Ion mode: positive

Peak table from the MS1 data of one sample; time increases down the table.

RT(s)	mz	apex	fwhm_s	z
888	618.544	2.2e1	7	-
888	433.213	1.7e1	5	-
888	589.507	1.4e1	6	-
888	454.204	5.2e1	5	2
888	314.272	4.7e1	4	-
888	606.553	3.2e1	7	1
888	165.994	2.1e1	4	-
888	468.254	2.1e1	8	-
889	455.204	2.7e1	4	-
889	376.305	2.5e1	2	-
889	610.574	2.0e1	5	-
889	868.488	4.5e1	5	-
889	302.970	3.8e1	3	-
889	689.428	3.6e1	3	-
889	534.465	2.5e1	5	-
889	592.539	2.4e1	9	-
890	485.257	5.0e1	27	-
890	483.254	2.2e1	7	-
890	639.076	2.0e1	5	-
890	158.961	1.7e1	4	-
890	537.144	1.5e1	3	-
890	927.150	1.4e1	5	-
890	284.904	3.8e1	8	-
891	283.270	4.6e1	4	-
891	145.954	2.9e1	7	-
891	492.419	2.3e1	6	-
891	520.449	1.9e1	5	-
891	110.021	1.9e1	11	-
891	569.534	1.4e1	6	-
891	510.469	3.2e1	4	-
891	580.538	3.1e1	9	-
891	622.576	2.8e1	5	-
892	283.276	5.1e1	6	-
892	767.409	3.1e1	5	-
892	564.508	2.7e1	4	-
892	482.442	2.3e1	5	-
892	565.506	2.0e1	3	-
892	507.436	1.7e1	7	-
892	314.264	5.4e1	13	-
892	600.369	4.7e1	9	-
892	548.478	2.7e1	10	-
892	478.410	1.4e1	10	-
892	547.455	1.4e1	4	-
893	223.986	2.9e1	3	-
893	494.441	2.8e1	5	-
893	480.425	2.5e1	4	-
893	304.958	2.3e1	5	-
893	610.588	2.2e1	8	-
893	142.992	3.3e1	14	-
893	538.496	2.4e1	6	-
894	600.376	6.3e1	3	-
894	498.466	2.7e1	5	-
894	534.457	2.3e1	6	-
894	572.489	1.5e1	3	-
894	245.878	3.5e1	8	-
894	633.378	3.0e1	5	-
894	622.585	2.4e1	4	-
894	529.211	2.2e1	3	-
894	563.492	2.1e1	4	-
895	454.409	1.6e1	5	-
895	521.453	1.4e1	6	-
896	140.997	6.2e1	13	-
896	186.980	4.9e1	10	-
896	508.241	4.6e1	16	-
896	508.455	2.9e1	6	-
896	562.499	2.4e1	4	-
896	576.500	2.3e1	4	-
896	574.504	2.2e1	4	-
896	586.480	1.9e1	3	-
896	182.965	5.2e1	8	-
896	145.956	3.8e1	11	-
896	496.459	3.0e1	17	-
896	568.544	2.4e1	7	-
896	565.517	1.6e1	3	-
897	606.559	2.9e1	6	-
897	602.518	2.1e1	6	-
898	592.534	3.7e1	6	-
898	524.490	2.9e1	8	-
898	604.543	2.7e1	3	-
898	468.436	2.0e1	5	-
898	142.996	3.0e1	4	-
898	767.407	2.5e1	7	-
898	634.575	2.4e1	4	-
898	453.753	1.9e1	5	-
899	554.532	3.0e1	7	-
899	615.354	2.9e1	4	-
899	566.522	2.6e1	6	-
899	429.229	2.5e1	2	-
899	648.614	2.5e1	3	-
899	241.876	2.4e1	5	-
899	518.430	2.1e1	4	-
899	354.319	7.2e1	8	1
899	165.995	3.3e1	4	-
899	598.405	3.2e1	4	-
899	608.564	3.0e1	4	-
899	546.472	2.8e1	17	-
899	580.163	2.1e1	7	-
899	478.401	1.7e1	5	-
899	549.487	1.4e1	7	-
900	263.226	7.1e1	4	-
900	594.551	4.0e1	7	-
900	101.079	3.9e1	7	-
900	223.982	3.5e1	5	-
900	639.350	2.1e1	4	-
900	535.463	2.1e1	3	-
900	336.155	1.8e1	3	-
900	492.430	1.8e1	5	-
900	558.439	1.7e1	3	-
901	336.313	5.2e1	5	-
901	578.527	4.1e1	7	1
901	606.543	3.6e1	5	-
901	377.296	3.1e1	4	-
901	662.608	2.1e1	6	-
901	737.422	5.1e1	4	-
901	508.452	4.2e1	7	-
901	138.981	2.2e1	7	-
901	558.455	1.6e1	6	-
901	311.251	1.6e1	6	-
902	158.974	1.6e1	6	-
902	551.505	1.6e1	7	-
902	494.787	1.4e1	5	-
902	536.478	3.9e1	4	-
902	579.518	1.8e1	7	-
902	595.563	1.6e1	7	-
902	283.267	1.4e1	7	-
903	576.505	2.9e1	6	-
903	522.465	2.8e1	6	-
903	610.230	2.3e1	3	-
903	525.488	1.4e1	7	-
903	186.976	6.9e1	5	-
903	580.542	3.4e1	9	-
903	582.553	3.2e1	13	-
903	603.378	2.8e1	6	-
903	453.765	2.8e1	3	-
903	609.584	1.5e1	5	-
904	482.429	2.6e1	4	-
904	602.519	2.3e1	4	-
904	635.573	1.5e1	9	-
904	547.463	1.5e1	4	-
904	182.967	6.8e1	4	-
904	713.433	5.8e1	7	-
904	165.990	4.7e1	16	-
904	621.235	3.9e1	5	-
904	480.419	2.2e1	5	-
904	643.225	1.8e1	4	-
905	550.495	3.8e1	13	-
905	543.173	3.1e1	6	-
905	540.520	3.0e1	4	-
905	632.564	2.7e1	8	-
905	903.429	2.1e1	4	-
905	627.292	1.8e1	3	-
905	470.450	1.7e1	5	-
905	552.398	1.6e1	4	-
905	700.617	1.5e1	5	-
905	115.970	6.5e1	22	-
905	730.454	5.4e1	6	-
905	976.479	3.8e1	5	-
905	560.477	3.5e1	4	-
905	385.180	3.5e1	8	-
905	927.162	1.4e1	6	-
906	138.981	3.0e1	3	-
906	497.454	2.1e1	4	-
906	125.976	1.7e1	3	-
906	100.017	6.7e1	44	-
906	554.392	3.3e1	4	-
906	286.899	2.5e1	7	-
906	586.489	2.4e1	3	-
906	113.525	1.9e1	3	-
906	633.561	1.5e1	6	-
907	144.984	5.0e1	12	-
907	110.023	4.8e1	41	-
907	608.572	3.6e1	9	-
907	594.546	3.3e1	6	-
907	648.593	3.0e1	9	-
907	101.972	1.7e1	5	-
907	496.207	1.6e1	5	-
907	314.267	4.4e1	7	-
907	620.571	3.8e1	7	-
907	622.580	3.7e1	5	-
907	484.462	2.5e1	3	-
907	117.965	2.3e1	13	-
907	660.603	2.3e1	4	-
907	156.991	2.1e1	19	-
908	975.490	6.7e1	10	1
908	541.172	6.1e1	8	1
908	223.985	4.5e1	5	-
908	494.442	3.2e1	7	-
908	576.515	3.0e1	4	-
908	507.441	1.7e1	6	-
908	510.469	4.4e1	2	-
908	620.564	3.9e1	11	-
909	113.968	3.4e1	12	-
909	610.582	3.0e1	4	-
909	482.443	2.7e1	3	-
909	672.594	2.4e1	4	-
909	617.524	2.4e1	3	-
909	544.453	1.7e1	6	-
909	564.512	4.7e1	10	-
909	506.438	2.9e1	6	-
909	146.982	2.5e1	5	-
